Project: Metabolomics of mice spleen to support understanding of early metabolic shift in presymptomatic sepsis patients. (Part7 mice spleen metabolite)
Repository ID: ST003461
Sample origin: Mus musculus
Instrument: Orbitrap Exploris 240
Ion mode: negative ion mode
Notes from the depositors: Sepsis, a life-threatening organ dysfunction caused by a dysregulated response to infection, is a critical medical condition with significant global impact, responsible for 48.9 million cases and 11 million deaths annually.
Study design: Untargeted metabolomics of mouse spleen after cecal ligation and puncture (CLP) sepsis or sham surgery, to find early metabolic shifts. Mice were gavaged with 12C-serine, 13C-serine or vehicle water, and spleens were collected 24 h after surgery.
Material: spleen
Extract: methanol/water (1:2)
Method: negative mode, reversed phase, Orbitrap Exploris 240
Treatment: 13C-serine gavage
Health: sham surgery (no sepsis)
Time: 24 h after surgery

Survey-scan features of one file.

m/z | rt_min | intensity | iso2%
201.088 | 1.97 | 1.2e5 | -
256.955 | 1.97 | 8.6e4 | -
337.994 | 1.98 | 3.9e5 | -
203.067 | 1.98 | 1.2e5 | -
340.943 | 1.98 | 9.6e4 | -
170.833 | 1.98 | 7.2e4 | -
395.953 | 1.98 | 7.0e4 | -
315.941 | 1.98 | 6.9e4 | -
239.077 | 1.98 | 6.2e4 | -
100.934 | 1.99 | 3.5e5 | -
129.936 | 1.99 | 2.8e5 | -
197.808 | 1.99 | 1.6e5 | -
270.157 | 1.99 | 1.5e5 | -
355.910 | 1.99 | 1.3e5 | -
195.811 | 1.99 | 1.3e5 | -
353.913 | 1.99 | 1.3e5 | -
144.923 | 1.99 | 1.2e5 | -
173.926 | 1.99 | 1.1e5 | -
321.930 | 1.99 | 1.1e5 | -
257.819 | 1.99 | 9.5e4 | -
233.078 | 1.99 | 9.2e4 | -
119.908 | 1.99 | 8.5e4 | -
85.947 | 1.99 | 8.2e4 | -
199.805 | 1.99 | 7.4e4 | -
283.856 | 1.99 | 5.5e4 | -
205.840 | 2.01 | 4.1e5 | -
161.850 | 2.01 | 1.6e5 | -
221.842 | 2.01 | 1.5e5 | -
255.822 | 2.01 | 1.2e5 | -
129.867 | 2.01 | 1.0e5 | -
238.875 | 2.01 | 8.0e4 | -
165.844 | 2.01 | 6.2e4 | -
123.878 | 2.01 | 6.0e4 | -
358.209 | 2.01 | 5.9e4 | -
228.846 | 2.01 | 5.6e4 | -
229.874 | 2.02 | 2.0e5 | -
231.871 | 2.02 | 8.2e4 | -
315.204 | 2.02 | 6.6e4 | -
232.094 | 2.02 | 6.2e4 | -
207.837 | 2.03 | 4.4e5 | -
197.902 | 2.03 | 3.4e5 | -
219.845 | 2.03 | 2.4e5 | -
163.847 | 2.03 | 1.7e5 | -
199.899 | 2.03 | 1.5e5 | -
187.874 | 2.03 | 1.4e5 | -
209.834 | 2.03 | 1.4e5 | -
219.863 | 2.03 | 1.4e5 | -
123.902 | 2.03 | 1.1e5 | -
336.859 | 2.03 | 1.0e5 | -
153.913 | 2.03 | 1.0e5 | -
223.902 | 2.03 | 9.3e4 | -
307.856 | 2.03 | 8.8e4 | -
189.870 | 2.03 | 8.6e4 | -
465.787 | 2.03 | 8.3e4 | -
213.873 | 2.03 | 6.8e4 | -
148.879 | 2.03 | 6.6e4 | -
293.885 | 2.03 | 6.4e4 | -
265.890 | 2.03 | 5.6e4 | -
102.949 | 2.04 | 2.6e5 | -
511.793 | 2.04 | 9.5e4 | -
143.884 | 2.04 | 6.0e4 | -
91.912 | 2.04 | 5.5e4 | -
298.906 | 2.05 | 5.9e4 | -
249.055 | 2.06 | 1.8e5 | -
130.051 | 2.08 | 8.7e4 | -
389.168 | 2.08 | 7.7e4 | -
114.020 | 2.08 | 7.4e4 | -
334.880 | 2.08 | 5.7e4 | -
186.046 | 2.09 | 4.5e5 | 43
178.920 | 2.09 | 4.2e5 | 28
232.976 | 2.09 | 2.7e5 | -
187.978 | 2.09 | 1.8e5 | -
188.949 | 2.09 | 1.8e5 | -
346.880 | 2.09 | 1.7e5 | -
92.034 | 2.09 | 1.4e5 | -
203.014 | 2.09 | 1.2e5 | -
144.959 | 2.09 | 1.1e5 | -
185.962 | 2.09 | 1.0e5 | -
332.900 | 2.09 | 1.0e5 | -
87.009 | 2.09 | 8.0e4 | -
242.979 | 2.09 | 7.7e4 | -
214.897 | 2.09 | 7.4e4 | -
392.886 | 2.09 | 7.3e4 | -
377.898 | 2.09 | 6.7e4 | 28
227.973 | 2.09 | 6.2e4 | -
267.944 | 2.09 | 5.9e4 | -
420.916 | 2.09 | 5.8e4 | -
376.927 | 2.09 | 5.6e4 | -
234.976 | 2.09 | 5.6e4 | -
268.978 | 2.10 | 2.3e5 | -
227.937 | 2.10 | 2.2e5 | -
229.952 | 2.10 | 2.1e5 | -
313.005 | 2.10 | 1.4e5 | -
229.972 | 2.10 | 1.0e5 | -
183.947 | 2.10 | 9.5e4 | -
115.021 | 2.10 | 7.8e4 | -
221.012 | 2.10 | 6.3e4 | -
173.962 | 2.11 | 1.6e5 | -
374.042 | 2.11 | 1.3e5 | -
331.024 | 2.11 | 1.1e5 | -
